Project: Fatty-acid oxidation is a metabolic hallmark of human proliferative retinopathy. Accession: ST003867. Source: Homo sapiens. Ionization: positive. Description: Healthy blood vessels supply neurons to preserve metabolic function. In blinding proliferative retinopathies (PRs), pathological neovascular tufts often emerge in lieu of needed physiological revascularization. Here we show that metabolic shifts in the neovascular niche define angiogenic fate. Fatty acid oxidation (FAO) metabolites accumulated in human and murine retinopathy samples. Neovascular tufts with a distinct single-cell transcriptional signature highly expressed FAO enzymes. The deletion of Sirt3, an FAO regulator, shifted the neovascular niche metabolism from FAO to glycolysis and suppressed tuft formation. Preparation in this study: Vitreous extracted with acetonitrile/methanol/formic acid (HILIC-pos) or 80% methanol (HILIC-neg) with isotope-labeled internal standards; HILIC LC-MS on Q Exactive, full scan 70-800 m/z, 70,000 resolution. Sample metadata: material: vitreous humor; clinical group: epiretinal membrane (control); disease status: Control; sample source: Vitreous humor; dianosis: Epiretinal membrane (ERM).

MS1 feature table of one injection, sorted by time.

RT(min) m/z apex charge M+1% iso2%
1.92 421.232 2.4e5 - - -
1.92 134.068 1.4e5 - - -
1.92 215.089 9.2e4 - - -
1.92 147.065 1.1e6 - - -
1.92 239.128 7.7e5 - - -
1.92 212.020 7.0e5 - - -
1.92 299.162 3.6e5 - - -
1.92 263.128 3.3e5 - - -
1.92 446.253 3.2e5 - - -
1.92 104.052 2.3e5 - - -
1.92 115.054 2.2e5 - - -
1.92 415.438 2.0e5 - - -
1.92 132.081 2.0e5 - - -
1.92 414.256 1.9e5 - - -
1.92 514.316 1.8e5 - - -
1.92 366.373 1.7e5 - - -
1.92 130.086 1.5e5 - - -
1.92 108.058 1.4e5 - - -
1.92 309.133 1.2e5 - - -
1.93 103.801 8.0e5 - - -
1.93 279.123 6.2e5 - - -
1.93 260.149 5.4e5 - - -
1.93 277.107 4.3e5 - - -
1.93 416.226 4.1e5 - - -
1.93 127.039 3.5e5 - - -
1.93 117.070 3.1e5 - - -
1.93 376.233 2.9e5 - - -
1.93 416.174 2.8e5 - - -
1.93 173.096 2.2e5 - - -
1.93 203.106 2.0e5 - - -
1.93 145.101 2.0e5 - - -
1.93 176.107 1.7e5 - - -
1.94 133.065 1.3e6 - - -
1.94 275.258 5.0e5 - - -
1.94 340.357 4.7e5 1 29 -
1.94 278.160 4.2e5 - - -
1.94 381.217 3.1e5 - - -
1.94 190.123 3.1e5 - - -
1.94 321.315 2.9e5 - - -
1.94 488.300 2.6e5 - - -
1.94 145.049 2.0e5 - - -
1.94 414.983 1.9e5 - - -
1.94 459.249 1.8e5 - - -
1.95 254.211 6.0e5 1 27 -
1.95 450.269 4.7e5 - - -
1.95 312.326 3.3e5 - - -
1.95 186.185 1.8e5 - - -
1.95 375.201 1.8e5 - - -
1.95 564.498 1.5e5 - - -
1.95 367.201 1.3e5 - - -
1.96 163.148 1.2e6 - - -
1.96 175.148 1.1e6 1 13 -
1.96 227.164 7.6e5 1 20 -
1.96 85.076 6.2e5 - - -
1.96 224.164 5.7e5 - - -
1.96 320.207 3.5e5 - - -
1.96 128.107 3.3e5 - - -
1.96 273.133 3.3e5 - - -
1.96 131.085 3.0e5 - - -
1.96 252.144 2.8e5 - - -
1.96 105.070 2.8e5 - - -
1.96 229.180 1.9e5 - - -
1.96 267.207 1.8e5 - - -
1.96 72.044 1.5e5 - - -
1.96 305.269 1.2e5 - - -
1.96 189.164 1.0e5 - - -
1.97 237.185 7.9e5 1 15 -
1.97 181.159 7.4e5 - - -
1.97 149.132 6.0e5 - - -
1.97 218.117 5.8e5 - - -
1.97 170.154 5.3e5 - - -
1.97 247.227 5.3e5 - - -
1.97 431.384 5.1e5 1 25 -
1.97 408.308 5.0e5 1 24 -
1.97 256.227 4.5e5 - - -
1.97 245.175 3.7e5 - - -
1.97 242.175 3.6e5 - - -
1.97 234.134 3.1e5 - - -
1.97 272.222 2.9e5 - - -
1.97 301.089 1.4e5 - - -
1.97 201.164 1.4e5 - - -
1.97 200.201 1.1e5 - - -
1.97 204.123 1.1e5 - - -
1.97 422.237 1.1e5 - - -
1.98 217.107 1.2e6 1 13 -
1.98 295.227 3.6e5 - - -
1.98 315.180 3.1e5 - - -
1.98 310.310 2.7e5 - - -
1.98 332.207 2.6e5 - - -
1.98 508.311 1.8e5 - - -
1.98 160.023 1.2e5 - - -
1.98 141.110 1.0e5 - - -
1.99 284.295 1.4e6 1 21 -
1.99 401.337 9.3e5 1 21 -
1.99 355.295 2.7e5 - - -
1.99 250.178 2.3e5 - - -
1.99 382.368 1.9e5 - - -
1.99 324.202 1.8e5 - - -
1.99 289.164 1.6e5 - - -
1.99 279.196 1.4e5 - - -
1.99 313.237 1.1e5 - - -
1.99 196.141 1.1e5 - - -
1.99 162.128 1.0e5 - - -
1.99 300.202 9.9e4 - - -
1.99 221.175 8.8e4 - - -
1.99 89.071 8.5e4 - - -
1.99 214.084 8.4e4 - - -
1.99 329.157 5.8e5 - - -
1.99 282.279 5.0e5 - - -
1.99 431.315 2.7e5 - - -
1.99 270.279 2.3e5 - - -
1.99 352.233 2.0e5 - - -
1.99 421.303 1.4e5 - - -
1.99 261.133 9.8e4 - - -
2.00 192.138 1.6e6 1 14 -
2.00 327.264 1.5e6 1 17 -
2.00 279.019 6.6e5 - - -
2.00 292.175 3.6e5 - - -
2.00 390.313 2.3e5 - - -
2.00 236.222 1.5e5 - - -
2.00 350.326 1.4e5 - - -
2.00 295.014 1.2e5 - - -
2.01 97.101 7.3e5 - - -
2.01 229.120 3.7e5 - - -
2.01 341.157 3.0e5 - - -
2.01 82.065 2.5e5 - - -
2.01 364.233 2.5e5 - - -
2.01 333.300 2.1e5 - - -
2.01 299.074 1.1e5 - - -
2.02 336.202 1.1e6 1 16 -
2.02 212.201 9.0e5 - - -
2.02 149.060 8.6e5 - - -
2.02 376.318 8.2e5 1 20 -
2.02 118.086 6.6e5 - - -
2.02 80.049 6.0e5 - - -
2.02 395.363 5.4e5 - - -
2.02 101.096 3.7e5 - - -
2.02 208.191 2.2e5 - - -
2.02 508.436 2.1e5 - - -
2.02 247.154 1.6e5 - - -
2.02 420.223 1.2e5 - - -
2.03 348.202 7.5e5 - - -
2.03 228.232 6.2e5 - - -
2.03 355.190 5.9e5 - - -
2.03 331.175 3.9e5 - - -
2.03 319.284 3.4e5 - - -
2.03 319.299 3.1e5 - - -
2.03 287.110 2.6e5 - - -
2.03 337.180 2.2e5 - - -
2.03 565.567 2.0e5 - - -
2.03 399.199 1.7e5 - - -
2.04 227.128 1.4e6 - - -
2.04 188.128 1.3e6 - - -
2.04 142.123 1.0e6 - - -
2.04 152.107 8.5e5 - - -
2.04 255.123 7.7e5 - - -
2.04 448.233 6.7e5 1 26 -
2.04 351.266 5.1e5 - - -
2.04 312.253 3.0e5 - - -
2.04 291.253 2.6e5 - - -
2.04 364.196 2.6e5 - - -
2.04 197.081 1.9e5 - - -
2.05 139.112 1.5e6 - - -
2.05 167.107 1.2e6 1 17 -
2.05 125.060 1.1e6 - - -
2.05 171.101 1.1e6 - - -
2.05 127.075 1.0e6 - - -
2.05 304.175 1.0e6 - - -
2.05 209.117 9.6e5 - - -
2.05 267.159 9.0e5 - - -
2.05 345.275 8.5e5 - - -
2.05 213.112 7.9e5 - - -
2.05 181.122 7.9e5 - - -
2.05 326.305 7.4e5 - - -
2.05 283.154 7.4e5 - - -
2.05 151.075 7.3e5 - - -
2.05 195.101 7.2e5 - - -
2.05 155.070 7.0e5 - - -
2.05 253.143 6.8e5 - - -
2.05 287.149 6.7e5 - - -
2.05 223.133 6.5e5 - - -
2.05 251.128 6.2e5 - - -
2.05 225.112 6.0e5 - - -
2.05 185.081 5.9e5 - - -
2.05 269.138 5.4e5 - - -
2.05 199.096 5.4e5 - - -
2.05 306.155 5.2e5 - - -
2.05 241.143 5.0e5 - - -
2.05 237.148 4.8e5 - - -
2.05 350.305 4.7e5 - - -
2.05 163.112 4.6e5 - - -
2.05 308.295 4.6e5 - - -
2.05 243.123 4.6e5 - - -
2.05 93.070 4.4e5 - - -
2.05 413.301 4.2e5 - - -
2.05 227.091 4.2e5 - - -
2.05 235.133 3.9e5 - - -
2.05 205.122 3.7e5 - - -
2.05 83.049 3.6e5 - - -
2.05 313.165 3.6e5 - - -
2.05 265.180 3.5e5 - - -
2.05 299.149 3.4e5 - - -
2.05 323.185 3.4e5 - - -
2.05 309.170 3.4e5 - - -
2.05 368.316 3.3e5 - - -
2.05 207.102 3.3e5 - - -
2.05 201.112 3.3e5 - - -
2.05 297.170 3.2e5 - - -
2.05 143.070 3.2e5 - - -
2.05 177.091 3.2e5 - - -
2.05 366.300 3.1e5 - - -
2.05 320.170 3.1e5 - - -
2.05 397.305 3.1e5 - - -
2.05 221.117 3.1e5 - - -
2.05 161.096 3.0e5 - - -
2.05 297.133 2.9e5 - - -
2.05 95.049 2.9e5 - - -
2.05 311.185 2.9e5 - - -
2.05 339.180 2.8e5 - - -
2.05 353.196 2.7e5 - - -
2.05 237.112 2.7e5 - - -
2.05 301.164 2.7e5 - - -
2.05 327.180 2.5e5 - - -
2.05 311.149 2.4e5 - - -
2.05 406.244 2.3e5 - - -
2.05 157.122 2.3e5 - - -
2.05 203.143 2.0e5 - - -
2.05 267.123 2.0e5 - - -
2.05 271.118 2.0e5 - - -
2.05 355.175 2.0e5 - - -
2.05 325.164 1.9e5 - - -
2.05 299.113 1.8e5 - - -
2.05 371.206 1.8e5 - - -
2.05 259.118 1.8e5 - - -
2.05 217.122 1.6e5 - - -
2.05 355.211 1.5e5 - - -
2.05 417.332 1.5e5 - - -
2.05 351.216 1.4e5 - - -
2.05 182.154 1.2e5 - - -
2.06 183.078 1.6e6 - - -
2.06 179.107 1.4e6 1 11 -
2.06 372.347 1.4e6 - - -
2.06 343.259 1.3e6 - - -
2.06 198.053 1.2e6 - - -
2.06 165.091 1.2e6 - - -
2.06 526.431 1.2e6 1 35 -
2.06 482.405 1.1e6 - - -
2.06 200.201 1.1e6 - - -
2.06 210.061 1.0e6 - - -
2.06 415.316 9.6e5 - - -
2.06 211.133 9.4e5 - - -
2.06 101.060 9.1e5 - - -
2.06 363.216 8.3e5 - - -
2.06 468.244 8.3e5 - - -
2.06 151.112 8.2e5 - - -
2.06 135.117 8.0e5 - - -
2.06 133.101 7.8e5 - - -
2.06 81.070 7.5e5 - - -
2.06 426.358 7.0e5 - - -
2.06 197.117 7.0e5 - - -
2.06 296.258 6.9e5 - - -
2.06 183.138 6.9e5 - - -
2.06 177.127 6.8e5 - - -
2.06 294.243 6.4e5 - - -
2.06 131.070 6.4e5 - - -
2.06 272.222 6.2e5 - - -
2.06 259.202 6.2e5 - - -
2.06 229.180 6.1e5 - - -
2.06 361.201 6.0e5 - - -
2.06 225.148 6.0e5 - - -
2.06 268.227 5.6e5 - - -
2.06 111.044 5.6e5 - - -
2.06 147.117 5.6e5 - - -
2.06 155.047 5.5e5 - - -
2.06 163.148 5.5e5 - - -
2.06 207.138 5.4e5 - - -
2.06 227.164 5.3e5 - - -
2.06 149.096 5.3e5 - - -
2.06 129.091 5.2e5 - - -
2.06 185.117 5.1e5 - - -
2.06 235.190 5.1e5 - - -
2.06 151.148 5.1e5 - - -
2.06 437.373 5.1e5 - - -
2.06 438.378 5.1e5 - - -
2.06 684.344 5.1e5 - - -
2.06 165.127 5.0e5 - - -
2.06 343.188 4.9e5 - - -
2.06 219.174 4.8e5 - - -
2.06 167.070 4.6e5 - - -
2.06 210.185 4.6e5 - - -
2.06 496.421 4.5e5 - - -
2.06 180.175 4.4e5 - - -
2.06 239.200 4.4e5 - - -
2.06 265.143 4.3e5 - - -
2.06 263.237 4.2e5 - - -
2.06 471.379 4.2e5 - - -
2.06 245.138 4.1e5 - - -
2.06 179.143 4.1e5 - - -
2.06 251.164 4.1e5 - - -
2.06 113.096 4.0e5 - - -
2.06 197.154 4.0e5 - - -
2.06 191.107 3.9e5 - - -
2.06 233.190 3.8e5 - - -
2.06 83.085 3.8e5 - - -
2.06 258.206 3.7e5 - - -
2.06 186.149 3.6e5 - - -
2.06 187.096 3.6e5 - - -
2.06 301.089 3.6e5 - - -
2.06 137.060 3.5e5 - - -
2.06 161.132 3.5e5 - - -
2.06 370.331 3.5e5 - - -
2.06 85.065 3.4e5 - - -
2.06 159.117 3.4e5 - - -
2.06 210.149 3.4e5 - - -
2.06 281.175 3.3e5 - - -
2.06 249.148 3.3e5 - - -
2.06 184.170 3.2e5 - - -
2.06 381.311 3.2e5 - - -
2.06 221.190 3.2e5 - - -
2.06 173.081 3.2e5 - - -
2.06 451.217 3.1e5 - - -
2.06 283.079 3.1e5 - - -
2.06 137.132 3.1e5 - - -
2.06 424.363 3.0e5 - - -
2.06 295.190 3.0e5 - - -
2.06 222.053 2.8e5 - - -
2.06 217.159 2.8e5 - - -
2.06 295.154 2.8e5 - - -
2.06 293.175 2.7e5 - - -
2.06 189.127 2.7e5 - - -
2.06 266.211 2.7e5 - - -
2.06 285.133 2.7e5 - - -
2.06 310.238 2.6e5 - - -
2.06 245.175 2.6e5 - - -
2.06 219.138 2.5e5 - - -
2.06 143.107 2.5e5 - - -
2.06 307.190 2.5e5 - - -
2.06 350.217 2.4e5 - - -
2.06 233.153 2.3e5 - - -
2.06 281.247 2.2e5 - - -
2.06 85.028 2.2e5 - - -
2.06 357.191 2.2e5 - - -
2.06 291.195 2.2e5 - - -
2.06 144.138 2.2e5 - - -
2.06 270.243 2.2e5 - - -
2.06 240.159 2.1e5 - - -
2.06 292.227 2.1e5 - - -
2.06 381.227 1.8e5 - - -
2.06 277.180 1.8e5 - - -
2.06 251.201 1.8e5 - - -
2.06 293.211 1.7e5 - - -
2.06 367.211 1.7e5 - - -
2.06 203.091 1.7e5 - - -
2.06 116.107 1.7e5 - - -
2.06 223.097 1.6e5 - - -
2.06 133.086 1.4e5 - - -
2.06 264.144 1.3e5 - - -
2.06 200.164 1.6e6 1 12 -
2.06 198.149 1.1e6 - - -
2.06 570.457 9.4e5 1 44 -
2.06 99.080 8.0e5 - - -
2.06 540.083 6.9e5 - - -
2.06 584.473 6.7e5 1 36 -
2.06 540.447 6.6e5 - - -
2.06 512.416 5.3e5 - - -
2.06 468.389 5.1e5 - - -
2.06 73.065 5.0e5 - - -
2.06 218.154 4.7e5 - - -
2.06 389.033 4.6e5 - - -
2.06 230.175 4.3e5 - - -
2.06 227.212 4.1e5 - - -
2.06 240.196 4.0e5 - - -
2.06 242.175 3.5e5 - - -
2.06 288.253 3.5e5 - - -
2.06 628.499 3.3e5 - - -
2.06 556.442 3.3e5 - - -
2.06 316.284 3.0e5 - - -
2.06 283.175 3.0e5 - - -
2.06 259.218 2.6e5 - - -
2.06 184.133 2.6e5 - - -
2.06 216.159 2.5e5 - - -
2.06 116.071 2.2e5 - - -
2.06 76.039 2.1e5 - - -
2.06 167.143 2.1e5 - - -
2.06 113.023 2.0e5 - - -
2.06 299.269 1.9e5 - - -
2.06 71.049 1.9e5 - - -
2.06 231.122 1.6e5 - - -
2.06 444.044 1.6e5 - - -
2.06 371.022 1.5e5 - - -
2.06 147.080 1.4e5 - - -
2.06 124.112 1.4e5 - - -
2.07 388.048 7.6e5 - - -
2.07 614.484 5.3e5 - - -
2.07 207.159 5.2e5 - - -
2.07 156.029 4.4e5 - - -
2.07 365.083 3.7e5 - - -
2.07 177.039 3.2e5 - - -
2.07 304.066 2.9e5 - - -
2.07 426.033 2.8e5 - - -
